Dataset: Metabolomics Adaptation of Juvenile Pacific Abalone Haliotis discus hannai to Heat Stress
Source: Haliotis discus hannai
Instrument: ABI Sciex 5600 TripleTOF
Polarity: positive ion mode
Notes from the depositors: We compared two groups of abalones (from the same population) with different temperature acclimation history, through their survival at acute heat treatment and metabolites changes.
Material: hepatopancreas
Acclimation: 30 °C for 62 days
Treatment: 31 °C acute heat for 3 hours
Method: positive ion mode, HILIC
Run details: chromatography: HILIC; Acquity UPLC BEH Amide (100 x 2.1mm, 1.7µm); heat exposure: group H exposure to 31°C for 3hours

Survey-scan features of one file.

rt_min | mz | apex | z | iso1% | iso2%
2.12 | 276.125 | 4.0e3 | - | - | -
2.12 | 846.557 | 3.3e3 | 1 | 59 | -
2.12 | 210.075 | 1.9e3 | - | - | -
2.12 | 473.363 | 1.8e3 | - | - | -
2.13 | 750.538 | 8.3e3 | 1 | 50 | -
2.13 | 363.219 | 8.0e3 | - | - | -
2.13 | 764.552 | 6.1e3 | - | - | -
2.13 | 177.101 | 2.4e3 | - | - | -
2.13 | 156.137 | 1.8e3 | - | - | -
2.14 | 676.488 | 1.1e4 | 1 | 50 | -
2.14 | 693.523 | 9.7e3 | - | - | -
2.14 | 244.062 | 6.6e3 | - | - | -
2.14 | 193.095 | 5.5e3 | - | - | -
2.14 | 844.546 | 5.1e3 | 1 | 40 | -
2.14 | 722.510 | 4.4e3 | - | - | -
2.14 | 538.158 | 3.9e3 | - | - | -
2.14 | 793.553 | 3.1e3 | - | - | -
2.14 | 488.393 | 2.9e3 | - | - | -
2.14 | 316.186 | 2.2e3 | - | - | -
2.14 | 99.079 | 2.0e3 | - | - | -
2.14 | 709.543 | 1.8e3 | - | - | -
2.15 | 795.570 | 2.1e4 | - | - | -
2.15 | 248.122 | 1.7e4 | - | - | -
2.15 | 214.117 | 1.5e4 | - | - | -
2.15 | 232.128 | 1.3e4 | 1 | 14 | -
2.15 | 455.347 | 7.2e3 | - | - | -
2.15 | 797.584 | 6.8e3 | - | - | -
2.15 | 497.221 | 6.0e3 | - | - | -
2.15 | 814.628 | 4.8e3 | 1 | 60 | -
2.15 | 612.179 | 4.7e3 | - | - | -
2.15 | 438.376 | 3.7e3 | - | - | -
2.15 | 118.085 | 3.7e3 | - | - | -
2.15 | 621.230 | 3.6e3 | 1 | 47 | -
2.15 | 251.184 | 3.4e3 | - | - | -
2.15 | 282.119 | 3.3e3 | - | - | -
2.15 | 816.548 | 2.7e3 | 1 | 42 | -
2.15 | 778.140 | 2.6e3 | - | - | -
2.15 | 253.152 | 1.9e3 | - | - | -
2.16 | 441.341 | 9.6e3 | 1 | 26 | -
2.16 | 774.500 | 8.4e3 | 1 | 39 | -
2.16 | 285.252 | 4.0e3 | - | - | -
2.16 | 703.566 | 3.4e3 | - | - | -
2.16 | 189.068 | 3.4e3 | - | - | -
2.16 | 701.490 | 3.4e3 | - | - | -
2.16 | 159.075 | 2.7e3 | - | - | -
2.16 | 791.533 | 2.3e3 | - | - | -
2.16 | 273.198 | 2.3e3 | - | - | -
2.16 | 201.159 | 2.2e3 | - | - | -
2.17 | 764.521 | 2.0e4 | 1 | 48 | -
2.17 | 786.595 | 1.9e4 | 1 | 50 | -
2.17 | 776.518 | 1.6e4 | 1 | 57 | -
2.17 | 664.487 | 1.3e4 | 1 | 35 | 11
2.17 | 259.183 | 4.9e3 | - | - | -
2.17 | 772.580 | 4.3e3 | 1 | 66 | -
2.17 | 469.335 | 3.7e3 | - | - | -
2.17 | 694.524 | 2.7e3 | - | - | -
2.17 | 555.256 | 2.0e3 | - | - | -
2.17 | 554.363 | 1.8e3 | - | - | -
2.17 | 239.089 | 1.7e3 | - | - | -
2.18 | 593.236 | 8.6e3 | 1 | 52 | -
2.18 | 243.169 | 7.6e3 | - | - | -
2.18 | 237.089 | 7.0e3 | - | - | -
2.18 | 824.576 | 6.8e3 | 1 | 45 | -
2.18 | 389.202 | 5.6e3 | 1 | 22 | -
2.18 | 696.435 | 4.4e3 | 1 | 34 | -
2.18 | 340.106 | 4.4e3 | - | - | -
2.18 | 222.097 | 4.0e3 | - | - | -
2.18 | 83.950 | 3.0e3 | - | - | -
2.18 | 818.525 | 2.6e3 | 1 | 61 | -
2.18 | 725.551 | 2.5e3 | - | - | -
2.18 | 304.264 | 2.4e3 | - | - | -
2.18 | 860.539 | 2.0e3 | - | - | -
2.18 | 80.049 | 1.9e3 | - | - | -
2.18 | 300.079 | 1.7e3 | - | - | -
2.19 | 746.566 | 1.5e4 | 1 | 46 | 17
2.19 | 175.085 | 9.4e3 | 1 | 13 | -
2.19 | 650.472 | 9.3e3 | 1 | 44 | -
2.19 | 118.064 | 6.1e3 | - | - | -
2.19 | 538.162 | 4.0e3 | - | - | -
2.19 | 820.544 | 3.7e3 | 1 | 52 | -
2.19 | 255.170 | 1.9e3 | - | - | -
2.20 | 776.505 | 1.4e4 | - | - | -
2.20 | 256.298 | 8.7e3 | - | - | -
2.20 | 409.144 | 8.3e3 | 1 | 27 | -
2.20 | 676.546 | 6.7e3 | - | - | -
2.20 | 674.533 | 3.8e3 | 1 | 42 | -
2.20 | 852.534 | 3.8e3 | - | - | -
2.20 | 329.003 | 3.0e3 | - | - | -
2.20 | 722.531 | 3.0e3 | 1 | 54 | -
2.20 | 173.091 | 2.9e3 | - | - | -
2.20 | 411.184 | 2.0e3 | - | - | -
2.20 | 410.146 | 1.9e3 | - | - | -
2.22 | 619.217 | 1.3e4 | 1 | 39 | -
2.22 | 798.561 | 9.2e3 | 1 | 48 | 23
2.22 | 720.549 | 7.4e3 | 1 | 41 | -
2.22 | 212.076 | 7.4e3 | - | - | -
2.22 | 191.066 | 6.5e3 | - | - | -
2.22 | 712.486 | 6.0e3 | 1 | 46 | -
2.22 | 710.470 | 5.7e3 | 1 | 45 | -
2.22 | 850.515 | 4.0e3 | 1 | 61 | -
2.22 | 840.571 | 3.5e3 | 1 | 58 | -
2.22 | 321.180 | 3.2e3 | - | - | -
2.22 | 813.543 | 3.1e3 | - | - | -
2.22 | 750.500 | 2.7e3 | 1 | 55 | -
2.23 | 324.205 | 7.2e3 | - | - | -
2.23 | 147.075 | 4.8e3 | - | - | -
2.23 | 226.067 | 3.9e3 | - | - | -
2.23 | 838.557 | 2.9e3 | 1 | 58 | -
2.23 | 141.065 | 2.6e3 | - | - | -
2.23 | 716.519 | 2.6e3 | - | - | -
2.23 | 246.132 | 2.6e3 | - | - | -
2.23 | 456.279 | 1.9e3 | - | - | -
2.23 | 220.080 | 1.8e3 | - | - | -
2.23 | 292.119 | 1.8e3 | - | - | -
2.24 | 157.042 | 8.8e3 | - | - | -
2.24 | 211.106 | 7.3e3 | - | - | -
2.24 | 247.128 | 4.7e3 | - | - | -
2.24 | 648.516 | 3.4e3 | 1 | 42 | -
2.24 | 150.025 | 2.2e3 | - | - | -
2.24 | 379.247 | 1.8e3 | - | - | -
2.25 | 692.520 | 2.1e4 | - | - | -
2.25 | 180.086 | 1.6e4 | 1 | 10 | -
2.25 | 235.118 | 1.3e4 | 1 | 12 | -
2.25 | 770.529 | 1.0e4 | 1 | 44 | 28
2.25 | 700.486 | 5.2e3 | - | - | -
2.25 | 830.550 | 4.8e3 | 1 | 46 | -
2.25 | 361.206 | 2.4e3 | - | - | -
2.25 | 129.073 | 2.3e3 | - | - | -
2.25 | 373.276 | 2.2e3 | - | - | -
2.25 | 260.159 | 2.1e3 | - | - | -
2.26 | 591.222 | 1.7e4 | 1 | 41 | -
2.26 | 319.226 | 7.0e3 | 1 | 30 | -
2.26 | 337.235 | 6.4e3 | 1 | 22 | -
2.26 | 301.214 | 5.6e3 | 1 | 25 | -
2.26 | 838.519 | 5.4e3 | 1 | 49 | -
2.26 | 377.228 | 4.6e3 | 1 | 26 | -
2.26 | 367.170 | 3.5e3 | - | - | -
2.26 | 138.101 | 3.2e3 | - | - | -
2.26 | 826.521 | 3.1e3 | - | - | -
2.26 | 864.536 | 2.9e3 | - | - | -
2.26 | 110.059 | 2.1e3 | - | - | -
2.26 | 325.210 | 2.0e3 | - | - | -
2.26 | 622.500 | 1.9e3 | - | - | -
2.26 | 790.556 | 1.8e3 | - | - | -
2.26 | 607.215 | 1.8e3 | - | - | -
2.28 | 458.258 | 1.8e4 | 1 | 25 | 5
2.28 | 274.273 | 1.2e4 | 1 | 13 | -
2.28 | 317.180 | 7.2e3 | - | - | -
2.28 | 836.506 | 5.9e3 | 1 | 58 | -
2.28 | 814.555 | 5.4e3 | 1 | 45 | -
2.28 | 126.054 | 2.9e3 | - | - | -
2.28 | 540.380 | 2.7e3 | - | - | -
2.28 | 480.240 | 2.6e3 | - | - | -
2.28 | 493.289 | 2.5e3 | - | - | -
2.28 | 143.080 | 2.2e3 | - | - | -
2.28 | 347.191 | 1.9e3 | - | - | -
2.28 | 169.059 | 1.8e3 | - | - | -
2.28 | 748.546 | 1.8e3 | 1 | 51 | -
2.29 | 272.195 | 1.4e4 | - | - | -
2.29 | 318.298 | 6.6e3 | - | - | -
2.29 | 331.195 | 6.3e3 | - | - | -
2.29 | 240.095 | 2.8e3 | - | - | -
2.29 | 702.390 | 2.6e3 | - | - | -
2.29 | 764.555 | 2.1e3 | 1 | 55 | -
2.29 | 498.226 | 1.7e3 | - | - | -
2.30 | 262.138 | 1.4e4 | 1 | 13 | -
2.30 | 786.524 | 7.2e3 | 1 | 47 | -
2.30 | 139.030 | 4.4e3 | - | - | -
2.30 | 156.057 | 4.3e3 | - | - | -
2.30 | 299.199 | 4.3e3 | - | - | -
2.30 | 605.199 | 3.7e3 | - | - | -
2.30 | 511.302 | 2.8e3 | - | - | -
2.30 | 444.414 | 2.6e3 | - | - | -
2.30 | 456.413 | 1.9e3 | - | - | -
2.31 | 776.505 | 7.4e3 | 1 | 53 | -
2.31 | 363.218 | 5.0e3 | 1 | 37 | -
2.31 | 208.116 | 1.8e3 | - | - | -
2.33 | 816.536 | 1.0e4 | 1 | 39 | 19
2.33 | 137.045 | 8.5e3 | - | - | -
2.33 | 339.288 | 8.3e3 | - | - | -
2.33 | 391.160 | 6.9e3 | 1 | 25 | -
2.33 | 528.347 | 5.9e3 | - | - | -
2.33 | 161.091 | 4.5e3 | - | - | -
2.33 | 304.283 | 4.2e3 | - | - | -
2.33 | 533.281 | 2.1e3 | - | - | -
2.33 | 653.231 | 2.1e3 | - | - | -
2.33 | 401.261 | 1.8e3 | - | - | -
2.34 | 288.288 | 2.0e4 | 1 | 16 | -
2.34 | 530.342 | 1.7e4 | 1 | 25 | -
2.34 | 268.103 | 1.5e4 | 1 | 21 | 10
2.34 | 145.096 | 1.4e4 | - | - | -
2.34 | 1013.526 | 9.6e3 | 1 | 42 | -
2.34 | 502.311 | 6.3e3 | - | - | -
2.34 | 241.153 | 5.8e3 | - | - | -
2.34 | 290.133 | 5.6e3 | - | - | -
2.34 | 229.153 | 5.5e3 | - | - | -
2.34 | 370.257 | 5.0e3 | - | - | -
2.34 | 529.249 | 4.0e3 | - | - | -
2.34 | 986.589 | 3.6e3 | - | - | -
2.34 | 335.220 | 3.1e3 | 1 | 35 | -
